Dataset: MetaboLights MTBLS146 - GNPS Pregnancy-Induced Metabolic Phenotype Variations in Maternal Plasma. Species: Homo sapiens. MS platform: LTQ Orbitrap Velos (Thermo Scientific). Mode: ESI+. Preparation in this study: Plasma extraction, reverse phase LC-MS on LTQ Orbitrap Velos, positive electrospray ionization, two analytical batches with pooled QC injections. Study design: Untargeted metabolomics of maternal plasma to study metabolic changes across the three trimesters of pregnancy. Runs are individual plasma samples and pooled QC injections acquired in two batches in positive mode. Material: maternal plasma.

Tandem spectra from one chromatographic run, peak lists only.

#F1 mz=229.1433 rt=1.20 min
mz 211.142 intens 1000
mz 147.044 intens 397
mz 129.029 intens 319
mz 193.105 intens 119
mz 111.075 intens 66
mz 83.092 intens 42
mz 141.101 intens 38
mz 197.002 intens 33

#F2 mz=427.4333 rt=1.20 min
mz 339.759 intens 1000
mz 396.187 intens 275
mz 413.429 intens 106

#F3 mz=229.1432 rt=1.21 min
mz 211.175 intens 1000
mz 147.090 intens 378
mz 129.098 intens 326
mz 193.105 intens 116
mz 141.159 intens 36

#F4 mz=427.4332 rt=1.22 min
mz 396.186 intens 1000
mz 340.181 intens 979
mz 413.431 intens 424
mz 271.277 intens 37

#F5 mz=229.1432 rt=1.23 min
mz 211.136 intens 1000
mz 147.070 intens 388
mz 129.104 intens 331
mz 193.109 intens 114
mz 111.117 intens 57
mz 141.119 intens 37
mz 88.100 intens 35

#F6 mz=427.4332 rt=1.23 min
mz 339.723 intens 1000
mz 395.416 intens 847
mz 396.115 intens 314
mz 413.419 intens 96

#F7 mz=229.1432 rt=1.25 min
mz 211.118 intens 1000
mz 147.048 intens 374
mz 129.065 intens 308
mz 193.085 intens 109
mz 111.096 intens 64
mz 141.108 intens 39
mz 83.083 intens 37
mz 88.102 intens 37
mz 197.002 intens 33

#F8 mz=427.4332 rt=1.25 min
mz 339.755 intens 1000
mz 396.116 intens 312
mz 413.467 intens 117
mz 338.728 intens 31

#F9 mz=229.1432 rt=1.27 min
mz 211.136 intens 1000
mz 147.072 intens 415
mz 129.076 intens 328
mz 193.103 intens 123
mz 111.089 intens 63
mz 83.103 intens 42
mz 88.090 intens 35

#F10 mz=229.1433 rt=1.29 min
mz 211.157 intens 1000
mz 147.104 intens 396
mz 129.085 intens 306
mz 193.141 intens 118
mz 111.113 intens 57
mz 141.119 intens 44

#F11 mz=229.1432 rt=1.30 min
mz 211.139 intens 1000
mz 147.076 intens 389
mz 129.073 intens 337
mz 193.106 intens 126
mz 111.073 intens 66
mz 83.118 intens 43
mz 88.118 intens 40

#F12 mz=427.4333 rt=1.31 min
mz 339.768 intens 1000
mz 396.141 intens 353
mz 413.409 intens 117
mz 338.747 intens 34

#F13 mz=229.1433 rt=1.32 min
mz 211.137 intens 1000
mz 147.070 intens 375
mz 129.063 intens 296
mz 193.104 intens 115
mz 111.072 intens 57
mz 141.089 intens 40
mz 83.116 intens 38
mz 88.110 intens 33

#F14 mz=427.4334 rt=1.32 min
mz 395.748 intens 1000
mz 339.981 intens 563
mz 339.366 intens 473
mz 394.813 intens 178
mz 413.418 intens 114
mz 357.431 intens 109

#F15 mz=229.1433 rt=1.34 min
mz 211.096 intens 1000
mz 147.056 intens 376
mz 129.059 intens 325
mz 193.094 intens 122
mz 111.067 intens 55
mz 141.059 intens 43
mz 88.098 intens 41
mz 83.080 intens 37
mz 197.012 intens 36

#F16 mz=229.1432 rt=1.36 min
mz 211.134 intens 1000
mz 147.056 intens 370
mz 129.050 intens 327
mz 193.113 intens 119
mz 111.097 intens 64
mz 141.114 intens 41
mz 88.106 intens 40
mz 83.111 intens 38

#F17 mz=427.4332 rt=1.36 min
mz 340.189 intens 1000
mz 396.186 intens 957
mz 413.431 intens 409
mz 414.235 intens 32
mz 271.312 intens 31

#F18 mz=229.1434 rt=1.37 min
mz 211.125 intens 1000
mz 147.094 intens 384
mz 129.098 intens 308
mz 193.125 intens 104
mz 111.098 intens 62
mz 141.132 intens 41
mz 83.102 intens 38
mz 88.100 intens 32

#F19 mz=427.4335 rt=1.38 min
mz 395.717 intens 1000
mz 339.719 intens 954
mz 413.403 intens 96

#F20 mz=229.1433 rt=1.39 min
mz 211.131 intens 1000
mz 147.073 intens 388
mz 129.088 intens 342
mz 193.105 intens 115
mz 111.084 intens 66
mz 141.101 intens 43
mz 88.114 intens 40
mz 197.014 intens 32

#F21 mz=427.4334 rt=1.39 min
mz 340.122 intens 1000
mz 396.182 intens 827
mz 413.406 intens 332

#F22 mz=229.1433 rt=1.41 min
mz 211.114 intens 1000
mz 147.043 intens 383
mz 129.063 intens 318
mz 193.105 intens 113
mz 111.073 intens 57
mz 83.098 intens 40
mz 88.094 intens 40
mz 141.145 intens 38

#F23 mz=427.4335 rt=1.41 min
mz 395.693 intens 1000
mz 340.040 intens 481
mz 413.424 intens 97

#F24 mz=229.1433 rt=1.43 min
mz 211.127 intens 1000
mz 147.073 intens 389
mz 129.085 intens 322
mz 193.115 intens 115
mz 111.097 intens 62
mz 141.105 intens 44

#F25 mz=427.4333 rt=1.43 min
mz 395.799 intens 1000
mz 340.041 intens 517
mz 394.892 intens 201
mz 413.412 intens 117

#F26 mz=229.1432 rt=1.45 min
mz 211.134 intens 1000
mz 147.098 intens 389
mz 129.078 intens 321
mz 193.103 intens 123
mz 111.116 intens 66
mz 197.026 intens 39
mz 141.102 intens 33

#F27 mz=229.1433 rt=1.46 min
mz 211.173 intens 1000
mz 147.077 intens 356
mz 129.109 intens 305
mz 193.138 intens 115
mz 111.102 intens 53
mz 141.111 intens 35
mz 88.112 intens 35

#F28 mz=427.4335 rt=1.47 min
mz 395.386 intens 1000
mz 396.119 intens 358
mz 340.104 intens 327
mz 413.390 intens 136
mz 357.431 intens 129

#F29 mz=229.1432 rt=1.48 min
mz 211.110 intens 1000
mz 147.045 intens 392
mz 129.081 intens 312
mz 193.116 intens 121
mz 111.079 intens 71
mz 141.182 intens 44
mz 83.101 intens 41

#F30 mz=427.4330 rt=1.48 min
mz 339.791 intens 1000
mz 395.462 intens 891
mz 396.188 intens 274
mz 413.457 intens 117

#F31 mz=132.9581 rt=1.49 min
mz 88.997 intens 1000
mz 101.025 intens 754
mz 114.991 intens 145
mz 105.091 intens 96
mz 87.030 intens 93
mz 88.053 intens 56

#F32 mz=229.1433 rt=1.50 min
mz 211.145 intens 1000
mz 147.078 intens 367
mz 129.109 intens 312
mz 193.144 intens 112
mz 183.042 intens 61
mz 111.116 intens 60
mz 141.139 intens 46
mz 197.119 intens 32

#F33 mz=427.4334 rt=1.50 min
mz 339.742 intens 1000
mz 396.180 intens 257
mz 413.421 intens 112

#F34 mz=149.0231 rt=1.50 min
mz 121.033 intens 1000
mz 117.014 intens 652
mz 131.071 intens 380
mz 107.134 intens 78
mz 119.104 intens 40
mz 93.112 intens 40
mz 103.033 intens 39
mz 85.036 intens 31

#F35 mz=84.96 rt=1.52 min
mz 57.067 intens 1000
mz 55.060 intens 84

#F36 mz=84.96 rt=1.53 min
mz 55.068 intens 1000
mz 59.078 intens 835
mz 73.100 intens 328

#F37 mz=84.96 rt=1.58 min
mz 57.100 intens 1000
mz 73.016 intens 146
mz 54.992 intens 108
mz 56.188 intens 56
mz 57.908 intens 53
mz 67.102 intens 44

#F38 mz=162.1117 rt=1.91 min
mz 103.086 intens 1000
mz 60.112 intens 884
mz 102.173 intens 273
mz 85.110 intens 84

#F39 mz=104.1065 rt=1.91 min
mz 60.085 intens 1000
mz 58.027 intens 143
mz 85.069 intens 137

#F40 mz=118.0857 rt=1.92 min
mz 59.078 intens 1000
mz 101.008 intens 649
mz 73.066 intens 94

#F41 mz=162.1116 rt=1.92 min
mz 103.077 intens 1000
mz 60.061 intens 899
mz 102.097 intens 279
mz 85.029 intens 73

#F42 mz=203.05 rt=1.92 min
mz 143.141 intens 1000
mz 185.060 intens 736
mz 83.074 intens 148
mz 158.137 intens 114
mz 161.191 intens 66
mz 127.985 intens 42

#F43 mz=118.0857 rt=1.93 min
mz 59.082 intens 1000

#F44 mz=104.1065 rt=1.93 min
mz 60.085 intens 1000
mz 85.164 intens 285
mz 86.157 intens 282
mz 58.077 intens 231
mz 87.167 intens 59
mz 61.217 intens 31

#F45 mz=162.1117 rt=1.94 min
mz 103.031 intens 1000
mz 60.044 intens 896
mz 102.120 intens 284
mz 85.027 intens 68

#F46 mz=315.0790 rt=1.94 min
mz 257.118 intens 1000
mz 182.025 intens 547
mz 239.089 intens 180
mz 256.140 intens 74
mz 137.136 intens 73
mz 271.143 intens 73
mz 253.126 intens 68
mz 138.088 intens 63
mz 211.080 intens 62
mz 154.063 intens 37

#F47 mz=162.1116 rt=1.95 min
mz 103.065 intens 1000
mz 60.079 intens 855
mz 85.037 intens 62

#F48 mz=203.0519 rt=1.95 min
mz 143.050 intens 1000
mz 185.101 intens 738
mz 159.009 intens 200
mz 132.172 intens 169
mz 175.163 intens 169
mz 83.047 intens 141
mz 113.052 intens 126
mz 158.087 intens 60
mz 97.085 intens 55
mz 160.082 intens 46

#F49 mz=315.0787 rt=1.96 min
mz 257.159 intens 1000
mz 182.069 intens 543
mz 239.126 intens 150
mz 256.182 intens 67
mz 271.155 intens 65
mz 253.174 intens 58
mz 137.132 intens 58
mz 211.090 intens 56
mz 138.096 intens 54
mz 154.048 intens 42

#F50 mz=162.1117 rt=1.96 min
mz 103.063 intens 1000
mz 60.063 intens 958
mz 85.047 intens 93

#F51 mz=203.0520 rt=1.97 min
mz 185.015 intens 1000
mz 142.978 intens 569
mz 175.128 intens 510
mz 144.067 intens 158
mz 160.136 intens 139
mz 171.176 intens 131
mz 121.027 intens 113
mz 146.112 intens 107
mz 161.091 intens 47
mz 142.120 intens 34

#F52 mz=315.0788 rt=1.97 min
mz 182.098 intens 1000
mz 239.118 intens 322
mz 256.258 intens 134
mz 271.182 intens 123
mz 253.175 intens 111
mz 138.151 intens 108
mz 211.123 intens 94
mz 154.109 intens 81
mz 195.080 intens 60
mz 136.162 intens 56

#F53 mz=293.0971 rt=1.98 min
mz 160.358 intens 1000
mz 132.186 intens 184
mz 247.160 intens 120

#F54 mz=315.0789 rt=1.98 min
mz 257.117 intens 1000
mz 182.028 intens 595
mz 239.109 intens 173
mz 256.134 intens 70
mz 138.063 intens 69
mz 253.162 intens 65
mz 137.121 intens 65
mz 271.118 intens 58
mz 258.090 intens 51
mz 211.078 intens 46

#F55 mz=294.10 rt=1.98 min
mz 161.059 intens 1000
mz 132.131 intens 990
mz 247.108 intens 583
mz 248.110 intens 199
mz 133.137 intens 158
mz 134.131 intens 35

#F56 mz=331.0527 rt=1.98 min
mz 287.156 intens 1000
mz 269.102 intens 268
mz 225.158 intens 131
mz 313.386 intens 99
mz 273.206 intens 33
mz 271.210 intens 31

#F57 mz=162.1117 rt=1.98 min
mz 103.046 intens 1000
mz 60.062 intens 817
mz 134.059 intens 138
mz 84.969 intens 60

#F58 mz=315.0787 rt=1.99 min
mz 257.129 intens 1000
mz 182.039 intens 556
mz 239.108 intens 180
mz 256.177 intens 77
mz 258.101 intens 70
mz 253.123 intens 67
mz 138.133 intens 67
mz 137.154 intens 65
mz 271.123 intens 64
mz 211.056 intens 55

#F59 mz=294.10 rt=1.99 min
mz 160.054 intens 1000
mz 161.044 intens 629
mz 132.085 intens 176
mz 248.129 intens 107
mz 133.068 intens 76
mz 247.132 intens 66

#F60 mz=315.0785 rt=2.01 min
mz 257.167 intens 1000
mz 182.059 intens 565
mz 239.126 intens 163
mz 256.169 intens 74
mz 271.157 intens 65
mz 137.127 intens 60
mz 138.083 intens 59
mz 253.146 intens 59
mz 154.025 intens 47
mz 211.056 intens 44

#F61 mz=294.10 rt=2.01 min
mz 161.067 intens 1000
mz 160.092 intens 999
mz 132.113 intens 182
mz 248.144 intens 164
mz 133.103 intens 122
mz 247.166 intens 49

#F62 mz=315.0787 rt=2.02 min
mz 257.109 intens 1000
mz 182.012 intens 541
mz 239.082 intens 163
mz 271.118 intens 75
mz 256.138 intens 71
mz 253.104 intens 62
mz 137.087 intens 57
mz 211.057 intens 51
mz 258.097 intens 49
mz 138.048 intens 46

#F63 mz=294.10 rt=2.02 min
mz 160.093 intens 1000
mz 161.058 intens 721
mz 132.088 intens 187
mz 248.125 intens 104
mz 133.083 intens 97
mz 247.156 intens 77

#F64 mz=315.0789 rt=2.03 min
mz 257.156 intens 1000
mz 182.050 intens 615
mz 239.111 intens 181
mz 256.170 intens 84
mz 271.130 intens 83
mz 253.153 intens 72
mz 211.082 intens 62
mz 138.064 intens 61
mz 137.133 intens 61
mz 258.182 intens 46

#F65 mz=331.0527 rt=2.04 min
mz 287.095 intens 1000
mz 269.121 intens 280
mz 225.066 intens 134
mz 273.115 intens 40

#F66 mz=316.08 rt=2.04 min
mz 239.165 intens 1000
mz 271.155 intens 365
mz 253.197 intens 312
mz 211.143 intens 312
mz 258.182 intens 270
mz 154.130 intens 240
mz 195.114 intens 189
mz 136.178 intens 179
mz 156.135 intens 175
mz 183.092 intens 171

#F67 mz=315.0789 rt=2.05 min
mz 257.125 intens 1000
mz 182.041 intens 560
mz 239.112 intens 173
mz 271.173 intens 74
mz 256.124 intens 68
mz 137.137 intens 60
mz 253.106 intens 59
mz 211.049 intens 56
mz 138.079 intens 54
mz 258.120 intens 48

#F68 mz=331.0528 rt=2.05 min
mz 287.096 intens 1000
mz 269.099 intens 221
mz 225.120 intens 101
mz 271.164 intens 31

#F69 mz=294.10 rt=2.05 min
mz 160.102 intens 1000
mz 161.080 intens 844
mz 132.101 intens 179
mz 248.143 intens 136
mz 133.115 intens 106
mz 247.130 intens 70

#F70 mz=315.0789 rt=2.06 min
mz 257.146 intens 1000
mz 182.072 intens 593
mz 239.139 intens 169
mz 271.157 intens 74
mz 253.165 intens 73
mz 137.119 intens 71
mz 258.131 intens 67
mz 138.136 intens 59
mz 211.096 intens 48
mz 154.087 intens 44

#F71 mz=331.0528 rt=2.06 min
mz 287.142 intens 1000
mz 269.156 intens 280
mz 225.091 intens 156
mz 271.043 intens 38

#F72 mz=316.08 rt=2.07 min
mz 182.129 intens 1000
mz 239.144 intens 250
mz 256.240 intens 116
mz 271.147 intens 99
mz 258.148 intens 93
mz 253.197 intens 91
mz 138.146 intens 87
mz 211.122 intens 85
mz 154.100 intens 65
mz 183.066 intens 54

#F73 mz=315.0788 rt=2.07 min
mz 257.092 intens 1000
mz 182.005 intens 558
mz 239.078 intens 168
mz 253.129 intens 68
mz 256.146 intens 68
mz 137.122 intens 68
mz 271.114 intens 65
mz 211.097 intens 59
mz 138.090 intens 57
mz 258.085 intens 49

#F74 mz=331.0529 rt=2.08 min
mz 287.157 intens 1000
mz 269.098 intens 279
mz 225.139 intens 127

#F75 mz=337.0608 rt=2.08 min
mz 203.091 intens 1000
mz 247.086 intens 966
mz 204.000 intens 706
mz 279.105 intens 687
mz 217.074 intens 680
mz 175.052 intens 238
mz 233.061 intens 204
mz 291.046 intens 143
mz 221.033 intens 117
mz 293.099 intens 108

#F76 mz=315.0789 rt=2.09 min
mz 257.125 intens 1000
mz 182.070 intens 531
mz 239.130 intens 149
mz 256.170 intens 70
mz 271.142 intens 70
mz 137.143 intens 66
mz 253.238 intens 64
mz 138.068 intens 60
mz 211.097 intens 51
mz 258.140 intens 47

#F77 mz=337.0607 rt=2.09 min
mz 203.108 intens 1000
mz 247.132 intens 907
mz 204.046 intens 662
mz 279.134 intens 641
mz 217.100 intens 622
mz 175.092 intens 214
mz 233.102 intens 199
mz 291.118 intens 121
mz 221.118 intens 113
mz 293.193 intens 105

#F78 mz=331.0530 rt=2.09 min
mz 287.099 intens 1000
mz 269.107 intens 291
mz 225.042 intens 133
mz 287.812 intens 37
mz 271.150 intens 32

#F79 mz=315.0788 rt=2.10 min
mz 257.107 intens 1000
mz 182.011 intens 496
mz 239.076 intens 154
mz 271.186 intens 72
mz 256.131 intens 66
mz 137.128 intens 65
mz 253.110 intens 54
mz 211.075 intens 52
mz 138.056 intens 45
mz 258.137 intens 41

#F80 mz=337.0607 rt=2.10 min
mz 203.113 intens 1000
mz 247.150 intens 947
mz 204.045 intens 742
mz 279.157 intens 680
mz 217.116 intens 642
mz 175.088 intens 228
mz 233.094 intens 200
mz 291.142 intens 143
mz 293.191 intens 130
mz 221.123 intens 126

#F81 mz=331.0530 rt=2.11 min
mz 287.131 intens 1000
mz 269.067 intens 252
mz 225.021 intens 100

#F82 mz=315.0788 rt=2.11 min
mz 257.113 intens 1000
mz 182.049 intens 543
mz 239.078 intens 164
mz 256.115 intens 70
mz 137.092 intens 67
mz 271.105 intens 64
mz 138.026 intens 62
mz 253.131 intens 61
mz 211.097 intens 61
mz 258.091 intens 47

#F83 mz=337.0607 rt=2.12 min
mz 203.070 intens 1000
mz 247.113 intens 941
mz 204.004 intens 699
mz 217.052 intens 655
mz 279.101 intens 633
mz 175.059 intens 220
mz 233.087 intens 189
mz 291.131 intens 149
mz 221.069 intens 136
mz 293.143 intens 127

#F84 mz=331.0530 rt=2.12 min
mz 287.143 intens 1000
mz 269.080 intens 268
mz 225.138 intens 135

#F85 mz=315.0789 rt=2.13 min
mz 257.128 intens 1000
mz 182.037 intens 569
mz 239.080 intens 160
mz 253.143 intens 89
mz 271.155 intens 72
mz 256.123 intens 68
mz 137.123 intens 64
mz 211.051 intens 56
mz 138.062 intens 53
mz 136.052 intens 38

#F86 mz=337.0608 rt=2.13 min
mz 203.114 intens 1000
mz 247.137 intens 938
mz 204.053 intens 693
mz 217.109 intens 655
mz 279.168 intens 638
mz 175.102 intens 223
mz 233.118 intens 197
mz 291.123 intens 156
mz 293.180 intens 119
mz 221.100 intens 115

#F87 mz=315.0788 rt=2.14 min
mz 257.141 intens 1000
mz 182.063 intens 564
mz 239.103 intens 168
mz 256.179 intens 71
mz 271.159 intens 67
mz 137.106 intens 61
mz 253.163 intens 57
mz 211.151 intens 54
mz 138.086 intens 53
mz 153.992 intens 42

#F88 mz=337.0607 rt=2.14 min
mz 203.081 intens 1000
mz 247.142 intens 951
mz 204.015 intens 725
mz 279.131 intens 671
mz 217.094 intens 647
mz 175.082 intens 217
mz 233.104 intens 194
mz 291.134 intens 168
mz 221.096 intens 113
mz 293.163 intens 112

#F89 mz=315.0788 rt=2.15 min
mz 257.105 intens 1000
mz 182.032 intens 529
mz 239.098 intens 153
mz 271.121 intens 74
mz 256.127 intens 71
mz 253.122 intens 63
mz 138.048 intens 55
mz 211.057 intens 48
mz 258.084 intens 46
mz 195.090 intens 42

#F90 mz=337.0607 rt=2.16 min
mz 203.113 intens 1000
mz 247.121 intens 964
mz 204.062 intens 738
mz 217.115 intens 684
mz 279.163 intens 681
mz 175.080 intens 249
mz 233.118 intens 226
mz 291.141 intens 170
mz 221.098 intens 120
mz 293.164 intens 107

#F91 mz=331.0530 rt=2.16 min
mz 287.123 intens 1000
mz 269.094 intens 301
mz 225.063 intens 120

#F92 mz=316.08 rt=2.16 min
mz 239.136 intens 1000
mz 256.265 intens 399
mz 271.134 intens 332
mz 253.189 intens 304
mz 138.168 intens 295
mz 211.121 intens 274
mz 154.112 intens 219
mz 258.122 intens 209
mz 195.107 intens 173
mz 156.145 intens 156

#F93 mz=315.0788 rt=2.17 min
mz 257.099 intens 1000
mz 182.028 intens 623
mz 239.071 intens 168
mz 137.093 intens 85
mz 271.121 intens 77
mz 253.104 intens 70
mz 256.105 intens 69
mz 211.049 intens 65
mz 258.098 intens 60
mz 138.027 intens 57

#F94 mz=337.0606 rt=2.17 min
mz 203.097 intens 1000
mz 247.105 intens 973
mz 204.028 intens 713
mz 217.073 intens 669
mz 279.116 intens 669
mz 175.054 intens 234
mz 233.074 intens 217
mz 291.113 intens 160
mz 293.162 intens 118
mz 221.091 intens 113

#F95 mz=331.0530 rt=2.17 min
mz 287.155 intens 1000
mz 269.093 intens 282
mz 225.067 intens 134

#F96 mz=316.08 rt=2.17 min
mz 239.149 intens 1000
mz 256.240 intens 437
mz 138.154 intens 365
mz 271.149 intens 360
mz 253.186 intens 331
mz 258.159 intens 327
mz 211.124 intens 294
mz 154.118 intens 258
mz 195.128 intens 200
mz 156.135 intens 187

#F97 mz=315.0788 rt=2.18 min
mz 257.134 intens 1000
mz 182.053 intens 557
mz 239.116 intens 168
mz 253.107 intens 75
mz 256.093 intens 69
mz 271.130 intens 68
mz 211.100 intens 62
mz 137.097 intens 61
mz 138.069 intens 58
mz 258.115 intens 49

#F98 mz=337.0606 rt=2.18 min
mz 203.113 intens 1000
mz 247.138 intens 943
mz 204.050 intens 712
mz 217.118 intens 662
mz 279.151 intens 640
mz 175.085 intens 233
mz 233.109 intens 192
mz 291.132 intens 145
mz 293.153 intens 122
mz 221.125 intens 119

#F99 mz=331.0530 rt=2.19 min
mz 287.116 intens 1000
mz 269.112 intens 310
mz 225.100 intens 105
mz 287.754 intens 40
mz 271.063 intens 31

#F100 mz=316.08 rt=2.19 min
mz 239.132 intens 1000
mz 256.213 intens 425
mz 271.139 intens 364
mz 138.177 intens 320
mz 211.137 intens 311
mz 253.179 intens 293
mz 258.151 intens 283
mz 154.114 intens 233
mz 195.113 intens 176
mz 156.115 intens 163

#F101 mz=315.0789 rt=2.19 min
mz 257.125 intens 1000
mz 182.051 intens 541
mz 239.128 intens 135
mz 253.122 intens 69
mz 256.144 intens 64
mz 138.086 intens 60
mz 211.043 intens 60
mz 271.144 intens 55
mz 258.095 intens 53
mz 195.067 intens 34

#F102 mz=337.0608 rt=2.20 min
mz 203.093 intens 1000
mz 247.128 intens 966
mz 204.023 intens 733
mz 279.134 intens 666
mz 217.085 intens 611
mz 175.089 intens 225
mz 233.082 intens 222
mz 291.119 intens 181
mz 221.081 intens 120
mz 293.144 intens 116

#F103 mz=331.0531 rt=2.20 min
mz 287.179 intens 1000
mz 269.121 intens 274
mz 225.094 intens 116
mz 271.160 intens 31

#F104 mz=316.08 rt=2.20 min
mz 239.135 intens 1000
mz 256.241 intens 429
mz 271.145 intens 377
mz 253.177 intens 348
mz 138.140 intens 326
mz 258.142 intens 296
mz 211.100 intens 289
mz 154.109 intens 234
mz 195.089 intens 191
mz 136.166 intens 179

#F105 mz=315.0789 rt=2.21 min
mz 257.137 intens 1000
mz 182.012 intens 546
mz 239.090 intens 147
mz 271.157 intens 78
mz 253.110 intens 74
mz 256.130 intens 70
mz 137.124 intens 64
mz 138.062 intens 60
mz 258.052 intens 59
mz 211.054 intens 58

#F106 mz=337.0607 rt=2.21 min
mz 203.130 intens 1000
mz 247.150 intens 951
mz 204.055 intens 722
mz 217.106 intens 656
mz 279.154 intens 645
mz 175.137 intens 230
mz 233.118 intens 211
mz 291.142 intens 154
mz 293.213 intens 129
mz 221.144 intens 117

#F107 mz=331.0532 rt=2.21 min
mz 287.164 intens 1000
mz 269.095 intens 247
mz 225.047 intens 105

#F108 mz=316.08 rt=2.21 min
mz 239.143 intens 1000
mz 256.261 intens 429
mz 271.145 intens 378
mz 138.157 intens 354
mz 258.130 intens 344
mz 253.199 intens 334
mz 211.123 intens 292
mz 154.111 intens 244
mz 195.106 intens 196
mz 136.152 intens 184

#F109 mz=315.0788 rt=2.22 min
mz 257.150 intens 1000
mz 182.045 intens 569
mz 239.117 intens 171
mz 271.184 intens 80
mz 253.222 intens 77
mz 256.203 intens 71
mz 137.132 intens 66
mz 138.087 intens 58
mz 258.096 intens 51
mz 211.099 intens 45

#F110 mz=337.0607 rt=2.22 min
mz 203.094 intens 1000
mz 247.095 intens 942
mz 204.032 intens 667
mz 279.126 intens 652
mz 217.085 intens 616
mz 175.066 intens 232
mz 233.114 intens 214
mz 291.125 intens 150
mz 293.160 intens 139
mz 221.095 intens 119

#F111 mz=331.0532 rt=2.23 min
mz 287.189 intens 1000
mz 269.106 intens 256
mz 225.081 intens 113
mz 271.133 intens 30

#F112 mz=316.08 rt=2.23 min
mz 239.187 intens 1000
mz 271.155 intens 359
mz 253.224 intens 315
mz 211.162 intens 274
mz 258.191 intens 238
mz 154.165 intens 216
mz 195.166 intens 182
mz 225.171 intens 160
mz 183.103 intens 159
mz 156.162 intens 147

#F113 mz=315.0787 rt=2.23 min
mz 257.130 intens 1000
mz 182.046 intens 528
mz 239.110 intens 162
mz 253.147 intens 68
mz 271.161 intens 67
mz 137.128 intens 62
mz 138.105 intens 61
mz 211.070 intens 59
mz 256.177 intens 57
mz 258.114 intens 46

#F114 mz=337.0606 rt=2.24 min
mz 203.169 intens 1000
mz 247.186 intens 908
mz 204.066 intens 667
mz 279.181 intens 650
mz 217.138 intens 621
mz 175.128 intens 224
mz 233.141 intens 183
mz 291.160 intens 162
mz 293.199 intens 122
mz 221.148 intens 110

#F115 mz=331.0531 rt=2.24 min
mz 287.190 intens 1000
mz 269.162 intens 275
mz 225.083 intens 125
mz 271.182 intens 31

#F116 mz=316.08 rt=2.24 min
mz 239.142 intens 1000
mz 271.154 intens 363
mz 253.208 intens 325
mz 138.179 intens 319
mz 211.153 intens 283
mz 154.126 intens 246
mz 258.133 intens 239
mz 195.128 intens 171
mz 156.142 intens 170
mz 225.169 intens 163

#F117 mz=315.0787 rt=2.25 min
mz 257.112 intens 1000
mz 182.021 intens 562
mz 239.087 intens 150
mz 271.151 intens 77
mz 137.119 intens 69
mz 256.133 intens 65
mz 253.115 intens 64
mz 138.049 intens 59
mz 211.049 intens 54
mz 154.050 intens 42

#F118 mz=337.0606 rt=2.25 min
mz 203.104 intens 1000
mz 247.121 intens 954
mz 204.032 intens 707
mz 217.086 intens 640
mz 279.128 intens 636
mz 175.073 intens 222
mz 233.072 intens 179
mz 291.087 intens 158
mz 221.105 intens 130
mz 293.171 intens 112
